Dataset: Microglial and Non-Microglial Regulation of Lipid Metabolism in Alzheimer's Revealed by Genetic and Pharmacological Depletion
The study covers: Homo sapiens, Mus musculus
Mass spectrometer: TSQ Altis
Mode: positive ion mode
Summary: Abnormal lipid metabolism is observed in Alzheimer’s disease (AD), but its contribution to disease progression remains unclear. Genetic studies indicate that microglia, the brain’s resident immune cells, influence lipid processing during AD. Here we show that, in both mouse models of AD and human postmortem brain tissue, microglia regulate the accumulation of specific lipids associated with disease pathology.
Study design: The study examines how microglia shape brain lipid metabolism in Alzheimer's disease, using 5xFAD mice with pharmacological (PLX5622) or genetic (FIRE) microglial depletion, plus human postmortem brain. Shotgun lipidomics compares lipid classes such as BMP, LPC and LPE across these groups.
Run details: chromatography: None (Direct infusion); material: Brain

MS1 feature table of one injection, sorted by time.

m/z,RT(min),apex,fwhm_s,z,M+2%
872.4,6.14,5.4e5,12,-,-
647.1,6.14,5.4e5,5,-,-
754.7,6.17,6.1e5,6,-,-
874.7,6.17,5.2e5,8,1,-
968.9,6.18,6.4e5,4,-,-
641.7,6.18,6.0e5,26,-,-
659.5,6.19,4.8e5,35,-,-
613.6,6.21,1.3e6,3,-,-
710.4,6.21,7.8e5,4,-,-
632.1,6.21,5.2e5,10,-,-
619.4,6.21,4.8e5,32,-,-
721.6,6.21,4.6e5,6,-,-
749.7,6.21,4.6e5,11,-,-
655.8,6.23,5.6e5,13,-,-
834.1,6.23,4.6e5,6,-,-
752.3,6.25,6.0e5,16,-,-
985.4,6.25,4.9e5,32,-,-
731.2,6.26,5.1e5,28,-,-
627.5,6.27,1.1e6,24,-,-
657.7,6.27,5.7e5,26,-,-
641.4,6.29,6.3e5,9,-,-
669.1,6.29,6.1e5,9,-,-
746.2,6.30,8.8e5,12,-,-
654.4,6.30,5.0e5,15,-,-
750.8,6.30,4.6e5,4,-,-
810.5,6.31,1.3e6,20,-,-
642.2,6.33,5.4e5,5,-,-
937.7,6.33,5.1e5,6,1,-
938.5,6.33,5.0e5,18,-,-
840.6,6.34,8.1e5,15,-,-
897.1,6.34,4.6e5,22,-,-
603.1,6.35,5.4e5,10,-,-
997.6,6.35,4.8e5,29,1,-
730.5,6.37,6.8e5,19,-,-
653.7,6.37,6.0e5,6,-,-
620.1,6.37,5.3e5,12,-,-
718.6,6.37,4.6e5,22,-,-
810.7,6.38,5.2e5,7,-,-
800.4,6.38,4.9e5,7,-,-
675.2,6.38,4.7e5,18,-,-
